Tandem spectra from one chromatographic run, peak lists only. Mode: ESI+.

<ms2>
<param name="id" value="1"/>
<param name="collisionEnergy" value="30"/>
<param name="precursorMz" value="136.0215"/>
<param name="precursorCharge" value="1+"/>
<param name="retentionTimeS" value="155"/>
<masses>51.7680 51.7718 54.2138 68.7606 68.7639 97.4232 136.0216</masses>
<heights>2671 2664 2186 3137 10000 3459 9185</heights>
</ms2>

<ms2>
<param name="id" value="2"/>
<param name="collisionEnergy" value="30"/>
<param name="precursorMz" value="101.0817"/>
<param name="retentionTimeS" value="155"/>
<masses>67.7454 85.2431</masses>
<heights>10000 9629</heights>
</ms2>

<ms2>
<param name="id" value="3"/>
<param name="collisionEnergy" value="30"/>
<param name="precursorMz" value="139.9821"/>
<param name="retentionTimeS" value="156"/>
<masses>53.3471 70.6255 80.9458 86.7029 92.2139 116.9662 139.9824</masses>
<heights>1821 1774 2181 1683 1630 10000 6616</heights>
</ms2>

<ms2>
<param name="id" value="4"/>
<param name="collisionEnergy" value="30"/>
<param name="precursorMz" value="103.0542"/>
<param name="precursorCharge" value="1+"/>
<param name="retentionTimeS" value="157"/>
<masses>55.8079 64.4902 66.9423 70.3318 72.4130 87.0287 100.1724</masses>
<heights>6006 6357 6060 10000 7051 6641 7329</heights>
</ms2>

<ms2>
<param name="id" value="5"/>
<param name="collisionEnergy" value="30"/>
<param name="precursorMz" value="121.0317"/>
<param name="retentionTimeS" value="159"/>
<masses>50.2322 52.5209 69.5582 75.8900 108.6964 109.0989</masses>
<heights>4126 4443 10000 4331 4836 4392</heights>
</ms2>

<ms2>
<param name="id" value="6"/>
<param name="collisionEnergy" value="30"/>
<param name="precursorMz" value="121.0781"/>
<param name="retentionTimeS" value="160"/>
<masses>52.1433 68.0383 70.5954 80.9899 81.7180 82.7372</masses>
<heights>8882 8027 9839 8618 8193 10000</heights>
</ms2>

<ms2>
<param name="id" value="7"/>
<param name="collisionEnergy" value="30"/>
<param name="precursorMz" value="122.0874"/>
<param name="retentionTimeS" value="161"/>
<masses>71.6672 109.1375</masses>
<heights>10000 9062</heights>
</ms2>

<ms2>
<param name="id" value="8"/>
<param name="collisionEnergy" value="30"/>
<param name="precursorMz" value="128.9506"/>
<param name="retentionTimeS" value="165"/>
<masses>70.2210 80.4957 82.2722 97.4272</masses>
<heights>10000 6440 6621 8159</heights>
</ms2>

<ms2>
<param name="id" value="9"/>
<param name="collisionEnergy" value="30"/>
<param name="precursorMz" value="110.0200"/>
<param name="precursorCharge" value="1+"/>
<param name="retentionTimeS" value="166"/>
<masses>52.5204 71.5098 86.2262 97.2679</masses>
<heights>8462 8438 7646 10000</heights>
</ms2>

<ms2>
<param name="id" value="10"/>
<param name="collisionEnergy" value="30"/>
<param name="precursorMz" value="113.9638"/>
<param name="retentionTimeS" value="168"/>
<masses>65.9252 84.2716 85.2587 86.0770 97.4244 97.8692 104.5604</masses>
<heights>6235 7397 6704 6016 10000 9102 7363</heights>
</ms2>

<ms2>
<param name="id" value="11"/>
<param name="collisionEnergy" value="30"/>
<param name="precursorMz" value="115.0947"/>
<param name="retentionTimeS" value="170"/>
<masses>77.9446</masses>
<heights>10000</heights>
</ms2>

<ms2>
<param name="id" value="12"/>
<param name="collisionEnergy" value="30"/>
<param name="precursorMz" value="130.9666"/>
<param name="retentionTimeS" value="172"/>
<masses>52.4909 64.7436 65.4016 66.4868 74.3390 82.1872 117.2701 126.1256</masses>
<heights>10000 7275 7593 6343 7158 7456 8013 6738</heights>
</ms2>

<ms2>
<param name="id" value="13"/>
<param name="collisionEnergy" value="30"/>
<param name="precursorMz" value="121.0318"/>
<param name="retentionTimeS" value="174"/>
<masses>51.1681 52.8497 53.8157 65.2621 70.7765 80.2178 85.3934 103.6424</masses>
<heights>9458 8013 8521 9800 8105 9321 10000 9185</heights>
</ms2>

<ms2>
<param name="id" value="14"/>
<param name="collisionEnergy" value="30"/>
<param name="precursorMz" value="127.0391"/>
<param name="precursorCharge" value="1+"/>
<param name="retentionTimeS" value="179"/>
<masses>78.3088 85.5350</masses>
<heights>10000 8291</heights>
</ms2>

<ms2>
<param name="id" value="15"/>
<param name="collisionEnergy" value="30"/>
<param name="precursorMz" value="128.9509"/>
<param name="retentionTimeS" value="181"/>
<masses>60.7464 67.0279 68.0641 68.5267 68.7921 97.4271</masses>
<heights>2336 2551 2639 2751 10000 4807</heights>
</ms2>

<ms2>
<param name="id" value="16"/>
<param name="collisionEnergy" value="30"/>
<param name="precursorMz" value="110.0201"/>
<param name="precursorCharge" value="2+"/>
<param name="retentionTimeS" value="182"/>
<masses>54.3068 64.7861 70.3624 133.5043 160.7376</masses>
<heights>6538 6763 10000 7837 6372</heights>
</ms2>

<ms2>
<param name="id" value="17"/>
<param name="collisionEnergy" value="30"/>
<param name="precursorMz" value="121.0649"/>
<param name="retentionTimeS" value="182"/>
<masses>66.8603</masses>
<heights>10000</heights>
</ms2>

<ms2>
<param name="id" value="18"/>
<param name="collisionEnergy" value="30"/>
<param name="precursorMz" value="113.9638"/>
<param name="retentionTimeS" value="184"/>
<masses>69.9842 70.5415 80.6298 97.4244</masses>
<heights>10000 7251 8076 8750</heights>
</ms2>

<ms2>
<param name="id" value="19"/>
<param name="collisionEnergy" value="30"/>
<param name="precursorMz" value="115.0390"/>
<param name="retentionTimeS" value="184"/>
<masses>56.1727 61.8609 77.1347 82.2544 101.8894</masses>
<heights>8096 10000 7188 9092 7310</heights>
</ms2>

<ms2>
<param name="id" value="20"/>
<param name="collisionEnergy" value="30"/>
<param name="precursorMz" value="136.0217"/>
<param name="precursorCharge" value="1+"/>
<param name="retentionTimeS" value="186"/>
<masses>62.2097 64.3895 136.0217</masses>
<heights>3701 3613 10000</heights>
</ms2>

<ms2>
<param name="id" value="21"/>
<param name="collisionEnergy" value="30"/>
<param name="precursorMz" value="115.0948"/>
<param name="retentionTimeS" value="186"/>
<masses>56.3706 58.4792 59.5778 60.2446 108.4152</masses>
<heights>8662 9194 7993 10000 9751</heights>
</ms2>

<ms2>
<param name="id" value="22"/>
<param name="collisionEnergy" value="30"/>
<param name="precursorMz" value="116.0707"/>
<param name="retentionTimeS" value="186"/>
<masses>62.3739</masses>
<heights>10000</heights>
</ms2>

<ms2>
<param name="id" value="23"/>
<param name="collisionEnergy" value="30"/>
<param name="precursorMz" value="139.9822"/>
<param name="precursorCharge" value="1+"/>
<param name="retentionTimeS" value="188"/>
<masses>69.9758 80.9454 116.9658 139.9821</masses>
<heights>1392 1892 10000 8394</heights>
</ms2>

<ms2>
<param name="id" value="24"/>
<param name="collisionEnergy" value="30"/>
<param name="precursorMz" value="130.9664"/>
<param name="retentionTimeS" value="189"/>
<masses>65.8591 67.5733 68.5041 97.4257</masses>
<heights>2830 2554 10000 6543</heights>
</ms2>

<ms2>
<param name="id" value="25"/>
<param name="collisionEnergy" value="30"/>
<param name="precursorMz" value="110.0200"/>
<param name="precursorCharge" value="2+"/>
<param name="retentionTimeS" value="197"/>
<masses>53.6324 57.7075 78.8127 115.5400 126.3302 141.8734 151.7901</masses>
<heights>7822 7773 8306 8613 10000 9966 8193</heights>
</ms2>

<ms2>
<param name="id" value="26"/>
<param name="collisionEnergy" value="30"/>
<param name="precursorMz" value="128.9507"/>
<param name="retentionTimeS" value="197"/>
<masses>51.2177 51.6190 53.8720 68.6713 70.7883 97.4232</masses>
<heights>3306 2952 2817 10000 2737 7109</heights>
</ms2>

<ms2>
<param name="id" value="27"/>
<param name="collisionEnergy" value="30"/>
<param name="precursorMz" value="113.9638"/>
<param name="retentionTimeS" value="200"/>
<masses>70.0022 83.9335 89.0509 109.8976</masses>
<heights>9282 9126 8281 10000</heights>
</ms2>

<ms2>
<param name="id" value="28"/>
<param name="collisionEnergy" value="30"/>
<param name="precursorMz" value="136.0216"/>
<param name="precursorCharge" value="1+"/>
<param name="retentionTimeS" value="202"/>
<masses>57.4275 97.4259 97.8796 114.3463 136.0215</masses>
<heights>2800 3835 3206 3464 10000</heights>
</ms2>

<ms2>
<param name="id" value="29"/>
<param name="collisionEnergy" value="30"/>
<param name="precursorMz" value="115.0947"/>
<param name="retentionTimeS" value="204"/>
<masses>55.8956 58.9919 85.6973 91.9731 98.4931</masses>
<heights>8940 10000 8071 8096 7715</heights>
</ms2>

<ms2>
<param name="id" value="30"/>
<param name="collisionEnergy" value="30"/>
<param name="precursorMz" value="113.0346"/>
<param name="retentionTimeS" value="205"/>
<masses>68.1909 70.5969 75.2467 80.6017 83.0861 110.0607</masses>
<heights>9316 10000 7612 9751 8184 8535</heights>
</ms2>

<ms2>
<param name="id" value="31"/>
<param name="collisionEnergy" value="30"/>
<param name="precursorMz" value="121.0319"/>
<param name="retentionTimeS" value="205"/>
<masses>50.0458 51.5744 70.3320 83.3936 90.6840 92.6990 118.0589</masses>
<heights>7080 7534 10000 6597 6392 6509 7124</heights>
</ms2>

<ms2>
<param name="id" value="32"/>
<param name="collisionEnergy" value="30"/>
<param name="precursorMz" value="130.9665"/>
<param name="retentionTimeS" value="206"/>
<masses>51.6375 78.8198 93.3201</masses>
<heights>8745 10000 9966</heights>
</ms2>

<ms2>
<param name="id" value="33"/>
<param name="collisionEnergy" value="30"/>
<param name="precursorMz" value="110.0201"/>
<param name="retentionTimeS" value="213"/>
<masses>61.7335 69.6190 97.4227 103.4706</masses>
<heights>3540 10000 3899 3997</heights>
</ms2>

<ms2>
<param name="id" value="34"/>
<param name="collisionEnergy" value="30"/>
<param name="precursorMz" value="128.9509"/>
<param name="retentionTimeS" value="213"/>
<masses>52.7473 61.7639 71.6906 92.3799</masses>
<heights>8989 10000 8066 8643</heights>
</ms2>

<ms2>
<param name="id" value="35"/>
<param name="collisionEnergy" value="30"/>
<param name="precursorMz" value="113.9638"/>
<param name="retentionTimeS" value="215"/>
<masses>50.0155 51.8708 59.1752</masses>
<heights>9492 8228 10000</heights>
</ms2>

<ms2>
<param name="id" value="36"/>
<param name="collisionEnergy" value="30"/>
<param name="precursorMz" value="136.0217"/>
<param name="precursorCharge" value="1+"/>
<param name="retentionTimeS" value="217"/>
<masses>70.4505 97.4464 105.3167 119.4732 123.4557 131.4566 136.0217</masses>
<heights>2788 2917 3262 3242 2839 2820 10000</heights>
</ms2>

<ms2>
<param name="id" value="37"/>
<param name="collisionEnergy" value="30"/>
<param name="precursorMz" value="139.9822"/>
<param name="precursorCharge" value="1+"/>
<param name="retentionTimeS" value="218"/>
<masses>86.1758 91.9923 97.4250 103.2222 116.9661 139.9820</masses>
<heights>2041 1991 2183 1833 10000 7212</heights>
</ms2>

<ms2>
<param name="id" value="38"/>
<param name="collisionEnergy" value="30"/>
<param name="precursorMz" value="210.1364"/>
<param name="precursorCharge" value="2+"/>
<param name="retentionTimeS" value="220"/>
<masses>84.0809 155.6176 161.1069 164.1308 164.6328 175.0613 187.1331 187.6355 244.1804 245.1840</masses>
<heights>10000 1350 1770 9009 1516 695 3516 889 5762 891</heights>
</ms2>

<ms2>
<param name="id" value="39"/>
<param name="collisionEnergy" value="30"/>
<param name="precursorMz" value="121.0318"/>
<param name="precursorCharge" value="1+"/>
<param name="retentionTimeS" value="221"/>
<masses>52.2878 97.4255</masses>
<heights>10000 9351</heights>
</ms2>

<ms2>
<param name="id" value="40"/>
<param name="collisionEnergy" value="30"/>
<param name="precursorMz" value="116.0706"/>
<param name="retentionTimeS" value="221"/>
<masses>66.9985</masses>
<heights>10000</heights>
</ms2>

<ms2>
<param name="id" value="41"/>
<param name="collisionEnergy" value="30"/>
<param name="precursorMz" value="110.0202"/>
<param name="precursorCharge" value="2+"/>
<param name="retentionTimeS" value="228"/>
<masses>62.5014 64.8771 138.0341</masses>
<heights>9038 8730 10000</heights>
</ms2>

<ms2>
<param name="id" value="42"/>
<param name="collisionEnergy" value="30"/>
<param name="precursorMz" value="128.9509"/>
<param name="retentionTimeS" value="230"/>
<masses>66.3702 68.5085 88.2811</masses>
<heights>9185 10000 8052</heights>
</ms2>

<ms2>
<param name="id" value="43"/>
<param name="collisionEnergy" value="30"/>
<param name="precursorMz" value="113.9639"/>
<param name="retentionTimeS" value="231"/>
<masses>56.3196 56.4151 61.5983 61.7463 73.0401 103.4275 109.9836</masses>
<heights>7427 10000 9312 7622 8784 7876 7910</heights>
</ms2>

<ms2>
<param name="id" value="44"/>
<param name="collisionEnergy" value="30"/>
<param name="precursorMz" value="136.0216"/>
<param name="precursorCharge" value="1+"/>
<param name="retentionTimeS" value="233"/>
<masses>70.7534 73.2816 74.1982 78.1911 97.5588 110.7742 136.0215</masses>
<heights>4827 3232 3105 2815 3123 3022 10000</heights>
</ms2>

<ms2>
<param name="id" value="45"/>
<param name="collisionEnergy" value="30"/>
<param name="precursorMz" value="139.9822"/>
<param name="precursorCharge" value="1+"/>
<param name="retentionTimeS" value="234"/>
<masses>70.0657 71.3694 116.9659 139.9823</masses>
<heights>1498 1460 10000 6108</heights>
</ms2>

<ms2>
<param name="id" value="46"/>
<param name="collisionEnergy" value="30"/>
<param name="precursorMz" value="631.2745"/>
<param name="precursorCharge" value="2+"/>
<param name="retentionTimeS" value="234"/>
<masses>121.0285 126.0550 167.0343 186.0759 204.0868 229.1181 274.0920 292.1020 605.3162 808.3906</masses>
<heights>3223 2335 2654 1949 2183 2156 10000 2333 5566 2018</heights>
</ms2>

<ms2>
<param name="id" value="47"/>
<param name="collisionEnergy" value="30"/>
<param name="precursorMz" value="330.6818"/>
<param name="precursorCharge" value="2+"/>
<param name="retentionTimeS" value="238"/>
<masses>70.0656 82.0655 84.0810 98.9842 128.0707 130.0862 176.9894 312.6725 321.6774 515.2783</masses>
<heights>2074 2971 10000 7368 9258 3271 2079 3298 6406 2693</heights>
</ms2>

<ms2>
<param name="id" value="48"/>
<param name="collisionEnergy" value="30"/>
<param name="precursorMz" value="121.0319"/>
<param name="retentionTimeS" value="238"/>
<masses>65.0900 106.0548</masses>
<heights>9590 10000</heights>
</ms2>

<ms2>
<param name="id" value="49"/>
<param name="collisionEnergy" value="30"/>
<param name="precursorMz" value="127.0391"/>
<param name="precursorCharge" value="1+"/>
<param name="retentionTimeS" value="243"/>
<masses>70.2743 71.1432 74.5703 82.5670 84.4046 97.4255</masses>
<heights>7715 10000 8066 7227 7881 8477</heights>
</ms2>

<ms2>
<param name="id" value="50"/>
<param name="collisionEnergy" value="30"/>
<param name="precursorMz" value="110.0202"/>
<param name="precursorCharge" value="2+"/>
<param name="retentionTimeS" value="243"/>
<masses>53.3693 54.8542 58.2741 61.9714 69.0960 103.0580 106.0837 125.7193 127.6985</masses>
<heights>8315 8555 9419 10000 9443 9229 9019 9326 8467</heights>
</ms2>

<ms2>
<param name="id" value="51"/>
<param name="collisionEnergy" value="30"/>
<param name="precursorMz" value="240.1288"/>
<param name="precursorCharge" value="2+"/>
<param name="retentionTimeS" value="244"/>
<masses>68.4769 82.0654 84.0809 89.0599 90.0632 176.6044 184.6260 185.6101 194.0818 194.6149</masses>
<heights>5308 4468 8804 7036 6792 8325 5645 10000 7808 4492</heights>
</ms2>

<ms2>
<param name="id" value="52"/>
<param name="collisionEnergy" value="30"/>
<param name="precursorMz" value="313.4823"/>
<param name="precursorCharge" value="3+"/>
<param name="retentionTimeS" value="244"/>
<masses>70.0292 70.0657 84.0448 86.0968 89.0597 102.0549 103.0392 110.0714 156.0770 412.2099</masses>
<heights>10000 7056 6831 3582 2422 4104 4893 2627 2267 5205</heights>
</ms2>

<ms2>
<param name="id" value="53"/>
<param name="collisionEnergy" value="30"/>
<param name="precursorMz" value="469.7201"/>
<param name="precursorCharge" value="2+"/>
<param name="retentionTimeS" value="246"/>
<masses>70.0658 86.0967 102.0548 110.0713 112.0868 155.0813 156.0772 211.0720 461.2083 469.7204</masses>
<heights>1409 554 666 1285 457 1166 869 469 723 10000</heights>
</ms2>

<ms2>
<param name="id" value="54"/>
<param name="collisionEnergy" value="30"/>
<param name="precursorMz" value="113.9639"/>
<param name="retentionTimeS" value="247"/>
<masses>64.5621 69.5527 69.5559 78.8365 86.8496 89.7809</masses>
<heights>6870 10000 8789 6475 7617 5928</heights>
</ms2>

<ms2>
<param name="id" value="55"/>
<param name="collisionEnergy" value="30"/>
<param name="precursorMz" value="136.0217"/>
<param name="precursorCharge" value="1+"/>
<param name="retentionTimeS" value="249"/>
<masses>52.8114 71.9845 93.5954 97.4254 107.5079 114.6005 132.5949 136.0214</masses>
<heights>2991 2908 2771 3477 2981 3960 3259 10000</heights>
</ms2>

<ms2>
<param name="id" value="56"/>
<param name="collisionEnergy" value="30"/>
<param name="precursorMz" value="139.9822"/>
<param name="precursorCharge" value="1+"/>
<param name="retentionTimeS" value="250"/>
<masses>53.6977 57.2798 69.9920 109.3023 116.9662 139.9822</masses>
<heights>2214 2349 4109 2133 10000 7734</heights>
</ms2>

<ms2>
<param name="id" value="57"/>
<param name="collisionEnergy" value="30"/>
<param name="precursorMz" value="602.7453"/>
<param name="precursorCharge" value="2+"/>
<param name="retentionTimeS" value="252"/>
<masses>126.0548 151.0395 179.0337 186.0758 204.0866 300.1197 316.1027 334.1133 506.2460 537.1923</masses>
<heights>3677 2993 7339 2219 3254 3201 10000 3442 7856 2271</heights>
</ms2>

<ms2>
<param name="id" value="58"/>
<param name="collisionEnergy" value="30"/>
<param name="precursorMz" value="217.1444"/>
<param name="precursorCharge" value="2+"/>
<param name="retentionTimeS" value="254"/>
<masses>72.0813 84.0809 162.6252 171.1385 171.6290 171.6403 175.1232 194.1411 194.6426 258.1964</masses>
<heights>1015 7173 4189 10000 956 1813 1355 4573 1235 4343</heights>
</ms2>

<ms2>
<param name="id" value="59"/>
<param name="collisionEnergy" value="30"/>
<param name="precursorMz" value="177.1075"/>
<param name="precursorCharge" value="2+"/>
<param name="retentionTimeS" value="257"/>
<masses>88.0217 121.5745 124.0936 136.0938 145.0993 145.6010 146.9612 149.0236 154.1046 154.6062</masses>
<heights>1689 1456 1149 2015 10000 1639 932 3928 8140 1864</heights>
</ms2>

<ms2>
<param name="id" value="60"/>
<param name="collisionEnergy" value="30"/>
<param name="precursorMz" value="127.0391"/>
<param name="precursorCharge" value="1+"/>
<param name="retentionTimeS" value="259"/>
<masses>56.6907 89.4330 102.6989 108.0309 110.4753 116.5268</masses>
<heights>8306 9351 8530 8984 10000 9678</heights>
</ms2>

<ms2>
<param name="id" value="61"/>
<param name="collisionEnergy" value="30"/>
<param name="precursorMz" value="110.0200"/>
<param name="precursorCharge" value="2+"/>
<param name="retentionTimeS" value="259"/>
<masses>52.2370 65.7114 66.9745 68.7463 68.7504 74.4900 97.4241 107.5836</masses>
<heights>3118 3020 3591 10000 7012 3682 6724 3296</heights>
</ms2>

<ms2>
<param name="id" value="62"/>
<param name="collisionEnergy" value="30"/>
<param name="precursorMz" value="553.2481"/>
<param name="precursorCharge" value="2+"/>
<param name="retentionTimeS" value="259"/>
<masses>86.0602 127.0865 155.0812 171.0764 172.0712 230.1140 325.1142 497.2347 667.3032 764.3588</masses>
<heights>6226 4604 7065 8379 6089 10000 4395 7778 5903 6494</heights>
</ms2>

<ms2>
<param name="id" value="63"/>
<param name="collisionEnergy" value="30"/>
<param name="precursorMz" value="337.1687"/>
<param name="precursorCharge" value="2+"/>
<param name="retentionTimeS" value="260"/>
<masses>72.0813 74.0605 110.0714 120.0808 128.1071 156.0770 323.1720 328.1634 337.1711 526.2617</masses>
<heights>6040 3198 1974 10000 986 3091 2339 1224 2532 899</heights>
</ms2>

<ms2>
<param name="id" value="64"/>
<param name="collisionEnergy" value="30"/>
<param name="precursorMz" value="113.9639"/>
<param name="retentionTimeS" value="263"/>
<masses>52.9844 55.8083 64.8251 65.7332 70.4775 71.6287 98.4901</masses>
<heights>7104 9175 7578 8413 9487 8862 10000</heights>
</ms2>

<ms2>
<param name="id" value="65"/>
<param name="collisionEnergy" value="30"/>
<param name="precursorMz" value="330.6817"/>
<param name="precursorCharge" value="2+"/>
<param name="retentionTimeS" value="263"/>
<masses>70.0657 84.0810 86.0965 98.9841 116.0705 128.0706 130.0865 217.1182 321.6766 322.1786</masses>
<heights>8579 8628 3745 10000 6523 5146 2395 5464 5903 2717</heights>
</ms2>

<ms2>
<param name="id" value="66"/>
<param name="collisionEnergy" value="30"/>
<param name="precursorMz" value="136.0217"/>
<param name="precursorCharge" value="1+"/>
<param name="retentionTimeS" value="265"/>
<masses>90.7046 98.3703 111.4121 136.0212</masses>
<heights>3538 3635 3821 10000</heights>
</ms2>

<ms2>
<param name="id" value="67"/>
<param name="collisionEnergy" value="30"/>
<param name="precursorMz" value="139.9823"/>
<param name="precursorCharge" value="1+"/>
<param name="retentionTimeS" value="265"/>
<masses>67.9556 95.9584 116.9658 139.9822</masses>
<heights>10000 1842 8477 5034</heights>
</ms2>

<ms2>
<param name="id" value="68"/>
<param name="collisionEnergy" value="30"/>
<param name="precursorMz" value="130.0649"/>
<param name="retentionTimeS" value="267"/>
<masses>50.7496 54.4665 56.3310 60.0112 70.5971 82.6588 98.8307 104.0711 105.6827 118.9803</masses>
<heights>7666 8652 10000 7271 8384 8584 8237 7915 7861 9438</heights>
</ms2>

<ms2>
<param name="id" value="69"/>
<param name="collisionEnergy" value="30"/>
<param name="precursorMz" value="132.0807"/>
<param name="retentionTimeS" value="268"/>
<masses>89.6591 100.3947</masses>
<heights>9360 10000</heights>
</ms2>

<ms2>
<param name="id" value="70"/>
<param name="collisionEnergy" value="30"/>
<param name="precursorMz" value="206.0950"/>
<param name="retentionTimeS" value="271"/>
<masses>119.0686 133.0842 145.0843 146.0600 147.0635 160.0952 171.0635 178.0498 188.0706 189.0739</masses>
<heights>544 333 1096 1454 5186 717 399 371 351 10000</heights>
</ms2>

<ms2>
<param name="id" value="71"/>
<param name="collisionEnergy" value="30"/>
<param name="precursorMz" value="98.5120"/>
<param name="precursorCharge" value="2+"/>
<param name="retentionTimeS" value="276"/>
<masses>57.9354 68.5453 72.9377 79.0545 81.0701 87.0041 88.0045 97.0095 113.9636 131.9743</masses>
<heights>1892 1470 2114 2617 10000 3292 1440 1672 2384 1449</heights>
</ms2>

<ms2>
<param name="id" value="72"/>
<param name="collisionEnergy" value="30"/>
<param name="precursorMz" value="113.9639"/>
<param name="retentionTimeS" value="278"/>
<masses>68.4060 68.4101 71.9286 77.3229 79.8493 97.4222 97.4277</masses>
<heights>5215 10000 2266 2595 2456 3892 5386</heights>
</ms2>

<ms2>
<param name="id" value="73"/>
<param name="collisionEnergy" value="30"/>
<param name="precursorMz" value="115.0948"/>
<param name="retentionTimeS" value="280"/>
<masses>58.8492 61.8847 71.8125 72.1871 93.7647 97.4254 108.9126</masses>
<heights>7510 7227 6826 7173 7168 10000 8286</heights>
</ms2>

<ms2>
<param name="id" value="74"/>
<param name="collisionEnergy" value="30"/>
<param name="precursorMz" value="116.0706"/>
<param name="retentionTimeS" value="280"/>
<masses>64.2725</masses>
<heights>10000</heights>
</ms2>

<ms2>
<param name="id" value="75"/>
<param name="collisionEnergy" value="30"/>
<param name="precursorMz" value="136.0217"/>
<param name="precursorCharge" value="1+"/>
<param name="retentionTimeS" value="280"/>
<masses>59.3692 68.6574 69.2022 77.1283 86.9501 97.4229 97.4280 118.2908 120.9525 136.0218</masses>
<heights>2258 10000 2292 2169 2103 3589 2881 2098 2122 4971</heights>
</ms2>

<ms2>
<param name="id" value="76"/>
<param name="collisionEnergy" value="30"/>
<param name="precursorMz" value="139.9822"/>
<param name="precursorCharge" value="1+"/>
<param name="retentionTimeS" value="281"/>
<masses>51.3799 60.5383 70.5337 70.6090 74.8767 75.4011 105.6219 116.9662 139.9824</masses>
<heights>1447 1866 1620 2524 1562 1729 1768 10000 5327</heights>
</ms2>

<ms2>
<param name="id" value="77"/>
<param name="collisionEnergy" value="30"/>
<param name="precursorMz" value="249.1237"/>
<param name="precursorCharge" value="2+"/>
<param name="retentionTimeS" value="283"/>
<masses>70.0653 144.0804 158.0966 168.0812 172.0756 188.0706 214.0862 231.1124 232.0968 249.1227</masses>
<heights>981 2610 4128 1213 3826 1298 4421 2776 10000 1803</heights>
</ms2>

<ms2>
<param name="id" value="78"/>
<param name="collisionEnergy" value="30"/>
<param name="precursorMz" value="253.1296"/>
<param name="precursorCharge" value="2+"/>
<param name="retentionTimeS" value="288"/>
<masses>70.0656 84.0809 98.9841 110.0712 116.0706 120.0810 138.0661 156.0769 235.1190 253.1288</masses>
<heights>1730 760 2085 10000 1328 916 814 1626 5908 1267</heights>
</ms2>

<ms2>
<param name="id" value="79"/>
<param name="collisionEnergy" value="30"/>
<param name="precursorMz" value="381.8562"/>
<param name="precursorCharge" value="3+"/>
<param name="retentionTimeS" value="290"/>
<masses>110.0713 117.0659 145.0608 156.0769 376.1829 381.8545 500.2538 500.7550 528.7651 529.2646</masses>
<heights>10000 3662 3245 8828 2632 2964 2971 2198 2343 2051</heights>
</ms2>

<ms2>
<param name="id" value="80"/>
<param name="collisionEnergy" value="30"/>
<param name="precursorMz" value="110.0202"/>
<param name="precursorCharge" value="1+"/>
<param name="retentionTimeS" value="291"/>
<masses>56.6359 62.6740 63.4536 89.1655</masses>
<heights>10000 7754 7617 8481</heights>
</ms2>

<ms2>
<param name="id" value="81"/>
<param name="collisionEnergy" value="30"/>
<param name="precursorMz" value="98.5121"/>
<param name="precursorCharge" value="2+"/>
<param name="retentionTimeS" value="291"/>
<masses>55.0549 57.9354 69.4397 72.9377 79.0545 81.0702 87.0041 97.0096 113.9636 131.9742</masses>
<heights>1761 1211 1597 1804 2778 10000 3082 1347 1985 1630</heights>
</ms2>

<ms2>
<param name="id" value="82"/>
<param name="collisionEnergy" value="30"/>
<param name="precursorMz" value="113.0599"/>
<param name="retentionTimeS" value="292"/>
<masses>105.7076</masses>
<heights>10000</heights>
</ms2>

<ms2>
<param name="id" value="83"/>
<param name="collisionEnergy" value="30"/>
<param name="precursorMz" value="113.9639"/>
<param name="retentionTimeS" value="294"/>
<masses>50.7625 73.1307 91.5389 106.5695</masses>
<heights>9263 9917 10000 9951</heights>
</ms2>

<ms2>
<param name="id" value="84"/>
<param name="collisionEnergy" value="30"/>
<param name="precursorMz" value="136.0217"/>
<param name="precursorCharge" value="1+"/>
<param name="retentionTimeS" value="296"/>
<masses>64.6694 65.4912 70.7506 70.7544 78.2835 80.6619 83.4211 113.6071 116.0977 136.0217</masses>
<heights>3069 3411 3196 2937 2930 3157 2805 3103 2998 10000</heights>
</ms2>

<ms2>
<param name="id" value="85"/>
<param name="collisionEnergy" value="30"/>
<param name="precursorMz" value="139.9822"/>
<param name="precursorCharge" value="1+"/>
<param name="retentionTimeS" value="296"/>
<masses>67.1146 70.6071 73.8883 84.2504 97.4277 116.9661 139.9821</masses>
<heights>1910 4536 2189 2178 2360 10000 3132</heights>
</ms2>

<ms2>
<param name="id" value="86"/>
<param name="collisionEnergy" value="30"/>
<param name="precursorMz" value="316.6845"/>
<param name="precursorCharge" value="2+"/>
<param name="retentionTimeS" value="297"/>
<masses>70.0655 72.0813 86.0965 87.0439 116.0704 239.1499 274.6630 275.1646 289.6681 307.6792</masses>
<heights>4895 2905 3992 2903 4963 3042 10000 2351 2766 2234</heights>
</ms2>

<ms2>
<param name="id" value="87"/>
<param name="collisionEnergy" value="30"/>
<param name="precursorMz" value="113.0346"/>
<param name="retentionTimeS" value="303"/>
<masses>59.0553 86.4850 97.4244</masses>
<heights>8257 9082 10000</heights>
</ms2>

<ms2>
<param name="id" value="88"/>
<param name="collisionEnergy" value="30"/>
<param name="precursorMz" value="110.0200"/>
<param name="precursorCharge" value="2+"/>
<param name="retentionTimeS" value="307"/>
<masses>67.6028 70.0735 72.3114 76.2969 102.2373 125.8218 133.1104 159.9426</masses>
<heights>6221 10000 5542 6748 5845 6543 6401 6191</heights>
</ms2>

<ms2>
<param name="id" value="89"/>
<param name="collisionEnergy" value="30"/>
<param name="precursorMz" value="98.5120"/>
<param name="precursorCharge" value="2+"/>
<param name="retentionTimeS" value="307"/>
<masses>55.0548 57.9354 70.0656 71.0496 72.9377 79.0544 81.0701 87.0042 113.9634 131.9739</masses>
<heights>1452 1244 1416 1488 1853 2971 10000 3848 1873 1546</heights>
</ms2>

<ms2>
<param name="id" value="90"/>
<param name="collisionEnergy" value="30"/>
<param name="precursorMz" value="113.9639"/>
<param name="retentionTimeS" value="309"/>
<masses>54.6358 57.9875 68.4481 68.4520 76.6880 79.7949 94.0316 97.4276</masses>
<heights>2957 3201 10000 6055 2942 3013 3357 7300</heights>
</ms2>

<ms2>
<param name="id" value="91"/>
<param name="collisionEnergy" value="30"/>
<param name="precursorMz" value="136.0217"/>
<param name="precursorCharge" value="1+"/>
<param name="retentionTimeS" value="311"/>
<masses>69.9023 82.0814 116.9033 136.0217</masses>
<heights>3857 4055 4041 10000</heights>
</ms2>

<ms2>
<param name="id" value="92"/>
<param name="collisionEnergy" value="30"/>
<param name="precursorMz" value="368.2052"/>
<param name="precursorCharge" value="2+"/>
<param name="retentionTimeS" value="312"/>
<masses>70.0656 141.1021 169.0972 177.0868 323.6815 353.1827 359.2007 365.2185 371.1905 549.3026</masses>
<heights>10000 2266 2146 607 559 1290 814 885 1053 527</heights>
</ms2>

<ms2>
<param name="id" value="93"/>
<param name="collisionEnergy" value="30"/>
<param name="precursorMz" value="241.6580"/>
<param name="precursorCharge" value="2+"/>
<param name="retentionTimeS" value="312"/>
<masses>55.0549 70.0656 72.0812 84.0808 106.5972 116.0706 127.0867 239.1501 268.1767 383.2396</masses>
<heights>1083 9131 9849 1792 1741 10000 1127 6606 4480 997</heights>
</ms2>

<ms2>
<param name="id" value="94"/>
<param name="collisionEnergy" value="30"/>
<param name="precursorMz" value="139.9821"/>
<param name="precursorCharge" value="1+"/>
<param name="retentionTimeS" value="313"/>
<masses>51.5647 89.2191 97.4246 116.9661 139.9822</masses>
<heights>1575 1716 10000 5591 5200</heights>
</ms2>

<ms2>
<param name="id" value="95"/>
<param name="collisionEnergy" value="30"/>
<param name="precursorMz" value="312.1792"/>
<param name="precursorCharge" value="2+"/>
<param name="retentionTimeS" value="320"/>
<masses>70.0656 86.0965 120.0807 175.1187 176.1069 187.1440 221.1283 262.1508 375.2351 476.2842</masses>
<heights>886 1289 10000 1415 1814 883 1241 877 2607 1461</heights>
</ms2>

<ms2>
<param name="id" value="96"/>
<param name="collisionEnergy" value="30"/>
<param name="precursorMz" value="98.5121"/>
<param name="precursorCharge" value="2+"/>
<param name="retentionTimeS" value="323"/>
<masses>55.0548 57.9354 70.0658 71.0494 72.9374 79.0546 81.0702 87.0043 113.9635 131.9741</masses>
<heights>1164 1841 1253 1078 2323 2183 10000 3185 2268 1481</heights>
</ms2>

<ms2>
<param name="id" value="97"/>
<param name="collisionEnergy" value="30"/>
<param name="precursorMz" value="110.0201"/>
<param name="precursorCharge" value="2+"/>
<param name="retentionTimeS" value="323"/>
<masses>64.9750 67.0496 68.7267 68.7302 97.4222 97.4272 100.1116 113.9520 120.0082 142.9862</masses>
<heights>2856 2881 10000 4058 3196 3337 2646 2710 2637 3074</heights>
</ms2>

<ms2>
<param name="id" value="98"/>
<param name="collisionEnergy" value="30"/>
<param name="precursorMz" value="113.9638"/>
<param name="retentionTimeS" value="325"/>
<masses>56.2278 69.2752 69.2787 97.4260</masses>
<heights>3767 10000 6831 6089</heights>
</ms2>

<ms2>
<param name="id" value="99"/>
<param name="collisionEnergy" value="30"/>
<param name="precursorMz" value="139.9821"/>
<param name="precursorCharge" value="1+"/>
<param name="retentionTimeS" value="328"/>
<masses>61.1940 62.8295 73.8428 90.2727 99.0998 116.9661 139.9822</masses>
<heights>3162 4060 3687 3325 3293 10000 7471</heights>
</ms2>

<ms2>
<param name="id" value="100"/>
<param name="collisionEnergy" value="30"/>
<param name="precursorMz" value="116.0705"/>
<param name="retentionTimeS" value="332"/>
<masses>70.5971</masses>
<heights>10000</heights>
</ms2>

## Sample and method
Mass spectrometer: Thermo Scientific Q Exactive Plus
Accession: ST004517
